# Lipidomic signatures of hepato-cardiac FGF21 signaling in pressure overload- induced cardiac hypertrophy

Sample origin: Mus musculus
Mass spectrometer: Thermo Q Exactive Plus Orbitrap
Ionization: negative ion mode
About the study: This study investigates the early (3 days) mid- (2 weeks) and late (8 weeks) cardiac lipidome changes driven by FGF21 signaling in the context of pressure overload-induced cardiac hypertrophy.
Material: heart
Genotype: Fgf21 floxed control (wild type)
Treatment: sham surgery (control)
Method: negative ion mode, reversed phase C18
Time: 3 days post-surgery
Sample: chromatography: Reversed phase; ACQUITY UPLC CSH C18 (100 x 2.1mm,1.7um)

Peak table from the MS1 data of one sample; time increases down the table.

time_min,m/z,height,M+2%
12.30,209.0036,1.2e5,-
12.30,224.9980,7.3e4,-
12.30,415.0018,6.6e4,-
12.31,943.5012,1.3e5,-
12.31,212.9972,8.5e4,-
12.32,230.9882,8.7e4,-
12.32,245.0042,8.4e4,-
12.32,797.5812,7.0e4,-
12.33,768.5564,2.0e5,-
12.33,319.0027,9.5e4,-
12.34,844.5869,1.0e5,-
12.35,277.0109,6.4e4,-
12.38,226.9944,1.5e5,-
12.38,769.5599,8.9e4,-
12.38,967.5014,8.7e4,-
12.38,314.8611,8.5e4,-
12.39,230.9877,7.6e4,-
12.45,230.9882,8.2e4,-
12.47,245.0041,7.9e4,-
12.47,358.8484,7.4e4,-
12.47,183.0065,7.1e4,-
12.47,884.6311,6.8e4,-
12.48,212.9974,1.0e5,-
12.49,882.6249,3.3e5,-
12.49,332.8274,1.6e5,-
12.49,220.8869,1.4e5,-
12.50,216.8456,8.6e4,-
12.51,249.0156,6.9e4,-
12.55,883.6282,1.8e5,-
12.57,803.5813,2.0e5,-
12.57,908.6408,1.4e5,-
12.57,245.0043,7.7e4,-
12.59,720.5472,1.9e5,-
12.59,730.5678,1.7e5,-
12.59,301.9560,1.4e5,-
12.60,230.9881,7.9e4,-
12.60,243.9136,7.1e4,-
12.64,802.5773,3.3e5,-
12.64,909.6441,8.0e4,-
12.65,804.5833,9.6e4,-
12.66,212.9974,8.9e4,-
12.67,178.9767,7.5e4,-
12.70,230.9873,8.0e4,-
12.70,334.8245,7.1e4,-
12.72,154.9914,8.2e4,-
12.72,183.8552,6.5e4,-
12.73,359.8463,1.5e5,-
12.73,218.9881,1.4e5,-
12.73,200.1185,1.3e5,-
12.74,188.9972,1.5e5,-
12.74,212.9973,9.4e4,-
12.74,820.5882,7.2e4,-
12.75,385.0312,6.5e4,-
12.79,256.9065,1.3e5,-
12.83,801.6307,1.4e5,-
12.83,371.0152,9.4e4,-
12.84,202.8564,2.2e5,-
12.85,322.7983,8.6e4,-
12.86,259.9011,3.0e5,-
12.86,800.6273,2.3e5,-
12.86,243.9530,1.0e5,-
12.86,222.8840,9.7e4,-
12.86,704.5461,9.0e4,-
12.86,260.8992,8.6e4,-
12.87,653.5486,2.7e5,-
12.87,626.5295,1.0e5,-
12.87,227.9067,8.1e4,-
12.87,543.0282,6.8e4,-
12.88,914.6050,1.1e5,-
12.88,456.8334,8.0e4,-
12.89,206.9880,9.9e4,-
12.90,401.8814,2.8e5,-
12.90,287.9040,2.5e5,-
12.90,173.9251,1.9e5,-
12.90,200.8506,1.3e5,-
12.90,229.8613,1.3e5,-
12.90,243.8993,8.8e4,-
12.90,429.0371,7.4e4,-
12.90,453.0184,7.1e4,-
12.90,283.7819,6.7e4,-
12.91,349.8174,1.1e5,-
12.91,289.0120,7.9e4,-
12.92,805.6459,3.1e5,-
12.92,277.8750,8.7e4,-
12.93,807.5757,1.5e5,-
12.93,222.9995,1.1e5,-
12.93,244.8971,1.0e5,-
12.93,159.8927,7.7e4,-
12.94,217.8777,9.4e4,-
12.94,305.0033,6.9e4,-
12.94,295.0015,6.8e4,-
12.96,356.9996,1.0e5,-
12.96,265.0107,1.0e5,-
12.96,161.9125,9.4e4,-
12.96,431.0330,6.9e4,-
12.98,806.5722,3.1e5,-
12.98,219.8323,1.4e5,-
12.98,303.0076,8.4e4,-
12.98,662.5744,8.4e4,-
12.98,389.0061,7.8e4,-
12.98,565.0489,7.5e4,-
12.98,593.0438,7.4e4,-
12.98,336.9936,6.8e4,-
12.98,377.0050,6.4e4,-
12.99,714.5456,1.1e5,-
12.99,487.0206,9.7e4,-
12.99,485.0248,7.8e4,-
12.99,274.9961,7.7e4,-
12.99,883.4562,7.5e4,-
12.99,445.0122,7.1e4,-
13.01,892.4874,1.7e5,-
13.01,812.5436,1.3e5,-
13.01,283.0014,1.2e5,-
13.01,230.9883,8.8e4,-
13.01,315.0079,8.0e4,-
13.01,515.0151,7.9e4,-
13.01,399.0268,7.4e4,-
13.01,449.0236,7.3e4,-
13.01,505.0118,6.9e4,-
13.02,844.4811,2.5e5,-
13.02,323.0140,1.4e5,-
13.02,383.0156,1.1e5,-
13.02,413.0060,7.1e4,-
13.02,279.0065,6.7e4,-
13.02,296.9973,6.7e4,-
13.03,884.6404,3.2e5,-
13.03,890.6297,2.0e5,-
13.03,405.0173,1.2e5,-
13.03,760.5658,8.9e4,-
13.03,320.9983,8.6e4,-
13.03,515.0517,7.3e4,-
13.03,547.0584,7.0e4,-
13.05,698.5507,1.3e5,-
13.05,264.9910,8.2e4,-
13.05,647.0529,6.9e4,-
13.05,563.0335,6.8e4,-
13.06,1381.8580,1.9e5,-
13.06,417.0173,8.6e4,-
13.06,156.8937,7.9e4,-
13.08,473.2830,2.0e5,-
13.08,297.1628,8.2e4,-
13.08,855.5955,8.0e4,-
13.08,435.0276,7.3e4,-
13.08,463.0030,7.1e4,-
13.08,896.6402,6.8e4,-
13.10,790.5771,3.2e5,-
13.10,1355.8422,2.2e5,-
13.10,804.5939,2.2e5,-
13.10,757.6142,1.9e5,-
13.10,421.0122,9.3e4,-
13.10,391.0022,8.9e4,-
13.10,1209.7357,7.2e4,-
13.10,230.9876,7.0e4,-
13.10,661.0320,6.8e4,-
13.11,966.5753,3.3e5,-
13.11,774.5453,3.0e5,-
13.11,931.6230,2.6e5,-
13.11,807.6169,2.2e5,34
13.11,757.6251,2.2e5,-
13.11,834.6357,2.2e5,-
13.11,965.5761,2.0e5,-
13.11,920.6400,1.4e5,-
13.11,979.1897,1.1e5,-
13.11,842.5930,9.9e4,-
13.11,551.0336,8.8e4,-
13.11,633.0374,8.1e4,-
13.11,298.9964,7.3e4,-
13.13,626.5485,1.5e5,-
13.13,854.5924,1.2e5,-
13.13,851.5644,1.2e5,-
13.13,627.5518,1.0e5,-
13.13,212.9973,1.0e5,-
13.13,886.6352,8.3e4,-
13.13,599.0350,6.9e4,-
13.14,870.4971,1.7e5,-
13.14,919.5016,8.2e4,-
13.14,880.6045,8.1e4,-
13.14,1288.6608,8.0e4,-
13.14,696.5072,6.6e4,-
13.14,627.0293,6.6e4,-
13.15,790.5982,2.9e5,-
13.15,238.9946,9.5e4,-
13.15,531.0269,7.8e4,-
13.15,835.5332,7.1e4,-
13.15,271.0013,7.1e4,-
13.17,766.5406,1.4e5,-
13.17,152.9958,1.0e5,-
13.17,750.5453,7.9e4,-
13.17,459.0280,7.2e4,-
13.18,850.5613,2.4e5,-
13.18,868.6441,1.5e5,-
13.18,230.9872,6.9e4,-
13.20,220.8868,1.0e5,-
13.20,725.5416,8.0e4,-
13.21,816.6131,2.6e5,-
13.21,481.3327,2.1e5,-
13.21,869.6761,1.8e5,-
13.21,766.5772,1.4e5,-
13.21,481.0132,8.3e4,-
13.21,285.0007,7.8e4,-
13.22,928.5186,3.3e5,-
13.22,495.0288,8.0e4,-
13.22,427.0214,7.9e4,-
13.22,505.3330,7.4e4,-
13.22,869.6485,6.8e4,-
13.24,900.5081,2.9e5,-
13.24,908.6400,1.2e5,-
13.24,948.4672,1.0e5,-
13.24,583.5337,1.0e5,-
13.24,847.6550,8.4e4,-
13.24,543.0287,6.4e4,-
13.25,879.5967,2.6e5,-
13.25,783.6284,1.8e5,-
13.25,834.5305,1.3e5,-
13.25,746.5139,1.1e5,-
13.25,573.0377,8.3e4,-
13.25,545.0427,7.7e4,-
13.25,297.1533,7.2e4,-
13.27,1235.7508,2.4e5,29
13.27,866.6290,1.5e5,-
13.27,212.9973,1.0e5,-
13.27,268.9858,9.0e4,-
13.27,537.0180,8.2e4,-
13.27,190.8874,7.7e4,-
13.27,159.0650,6.8e4,-
13.27,221.0037,6.8e4,-
13.27,439.0029,6.7e4,-
13.28,1211.7518,3.3e5,28
13.28,832.5870,2.5e5,-
13.28,614.5288,2.1e5,-
13.28,667.5640,8.3e4,-
13.28,804.6316,8.0e4,-
13.28,483.0090,7.9e4,-
13.28,367.0042,7.6e4,-
13.28,587.0355,7.3e4,-
13.28,762.5093,7.3e4,-
13.28,317.0067,6.9e4,-
13.28,941.4767,6.8e4,-
13.28,190.9928,6.5e4,-
13.28,521.0443,6.4e4,-
13.29,245.0042,9.2e4,-
13.29,583.0396,8.9e4,-
13.29,445.0321,8.2e4,-
13.29,281.0058,8.0e4,-
13.29,489.0382,7.1e4,-
13.29,481.0300,6.7e4,-
13.30,673.5745,2.1e5,-
13.30,910.6556,1.5e5,-
13.30,1152.7643,1.5e5,-
13.30,483.0456,7.5e4,-
13.30,341.8580,7.2e4,-
13.32,201.8581,2.4e5,-
13.32,355.0204,1.6e5,-
13.32,204.9887,9.1e4,-
13.32,259.9010,8.7e4,-
13.32,161.9124,7.3e4,-
13.32,449.0072,7.2e4,-
13.33,802.4712,1.8e5,-
13.33,732.5560,1.8e5,-
13.33,198.8635,1.4e5,-
13.33,854.6102,1.2e5,-
13.33,712.5659,1.1e5,-
13.33,851.4743,9.1e4,-
13.33,202.8564,8.2e4,-
13.33,342.8557,8.1e4,-
13.33,397.0311,7.3e4,-
13.33,183.0065,6.4e4,-
13.35,830.6098,2.9e5,-
13.35,219.8322,8.4e4,-
13.35,477.0184,6.6e4,-
13.36,953.5223,1.9e5,-
13.37,212.9101,1.4e5,-
13.37,708.6152,1.4e5,-
13.37,233.0040,1.3e5,-
13.37,315.0080,8.3e4,-
13.37,952.5230,7.9e4,-
13.39,960.6462,2.4e5,-
13.39,640.5450,2.0e5,-
13.39,877.4899,1.6e5,-
13.39,872.6394,1.6e5,-
13.39,876.4919,9.5e4,-
13.39,220.8868,7.8e4,-
13.39,842.6290,7.3e4,-
13.40,828.4863,2.9e5,-
13.40,819.6607,2.1e5,-
13.40,718.5616,2.1e5,-
13.40,920.6761,8.6e4,-
13.40,431.0165,8.5e4,-
13.40,1127.7326,8.2e4,-
13.40,319.0025,8.0e4,-
13.40,286.9963,6.9e4,-
13.41,926.5068,1.2e5,-
13.41,459.3275,7.0e4,-
13.43,1006.6057,2.9e5,-
13.43,927.5058,2.9e5,-
13.43,847.6478,2.7e5,-
13.43,874.6650,2.4e5,-
13.43,633.5581,2.1e5,-
13.43,1016.7261,1.0e5,-
13.43,762.6027,9.7e4,-
13.43,569.0243,8.9e4,-
13.43,677.5451,8.4e4,-
13.43,413.0261,8.3e4,-
13.43,775.5849,7.8e4,-
13.43,633.0373,7.6e4,-
13.43,347.0138,6.6e4,-
13.43,559.0217,6.6e4,-
13.44,934.6555,3.2e5,-
13.44,704.5612,2.9e5,-
13.44,1005.6063,2.6e5,-
13.44,925.6629,2.3e5,-
13.44,822.6030,2.2e5,-
13.44,682.5985,1.2e5,-
13.44,162.8921,1.2e5,-
13.44,629.0609,6.8e4,-
13.45,904.5167,3.1e5,-
13.45,808.5860,1.4e5,-
13.45,679.0588,6.6e4,-
13.46,870.6599,1.9e5,-
13.46,598.5166,1.1e5,-
13.49,577.0322,9.3e4,-
13.49,289.0115,7.9e4,-
13.49,634.5618,6.5e4,-
13.50,863.6868,3.1e5,-
13.50,451.0392,1.0e5,-
13.50,152.9956,1.0e5,-
13.50,230.9876,8.5e4,-
13.50,846.6502,7.3e4,-
13.52,545.0257,8.4e4,-
13.52,639.0289,7.9e4,-
13.52,433.0486,7.9e4,-
13.52,212.9972,7.4e4,-
13.52,305.0033,6.9e4,-
13.52,180.9908,6.8e4,-
13.53,686.5777,1.0e5,-
13.53,399.0104,9.5e4,-
13.53,1009.5699,8.5e4,-
13.53,217.0087,7.8e4,-
13.53,1008.5701,7.7e4,-
13.53,974.6171,7.6e4,-
13.53,381.0200,7.5e4,-
13.53,541.0312,7.0e4,-
13.53,597.0555,6.7e4,-
13.53,850.6108,6.7e4,-
13.53,182.9864,6.6e4,-
13.53,431.0328,6.5e4,-
13.53,499.0409,6.5e4,-
13.54,880.5180,1.8e5,-
13.54,240.9904,8.0e4,-
13.54,842.6077,8.0e4,-
13.54,595.0227,7.5e4,-
13.54,317.0071,7.2e4,-
13.54,449.0235,6.9e4,-
13.54,245.0040,6.6e4,-
13.55,903.5069,2.3e5,-
13.55,883.6927,1.9e5,-
13.55,349.0136,1.0e5,-
13.55,929.5215,8.3e4,-
13.55,463.0228,7.2e4,-
13.55,367.0041,7.2e4,-
13.55,565.0124,6.8e4,-
13.56,872.6179,3.1e5,-
13.56,769.6238,2.3e5,-
13.56,792.5934,9.4e4,-
13.56,822.5652,7.4e4,-
13.56,822.6030,6.4e4,-
13.58,844.6086,2.8e5,-
13.58,1213.7681,2.4e5,-
13.58,333.0187,9.3e4,-
13.58,307.0025,7.6e4,-
13.58,531.0271,6.5e4,-
13.59,537.0178,8.2e4,-
13.59,495.0288,7.2e4,-
13.59,281.0057,6.7e4,-
13.60,798.6488,7.9e4,-
13.60,517.0312,6.8e4,-
13.61,1214.7710,1.6e5,-
13.61,291.0076,1.5e5,-
13.61,936.6716,1.5e5,-
13.61,845.6121,1.3e5,-
13.61,870.6244,9.4e4,-
13.61,418.9964,8.2e4,-
13.61,220.9838,8.0e4,-
13.61,205.0086,7.9e4,-
13.61,230.9881,7.7e4,-
13.61,509.0245,7.6e4,-
13.61,190.9928,7.2e4,-
13.61,559.0412,7.1e4,-
13.61,435.0077,6.7e4,-
13.64,830.6089,2.4e5,-
13.64,782.6088,1.9e5,-
13.64,910.6561,1.6e5,-
13.64,152.9957,1.0e5,-
13.64,332.9985,8.7e4,-
13.64,223.0194,8.2e4,-
13.64,252.9905,8.1e4,-
13.64,245.0042,7.9e4,-
13.66,258.9009,2.8e5,-
13.66,670.6003,2.6e5,-
13.66,201.8582,2.0e5,-
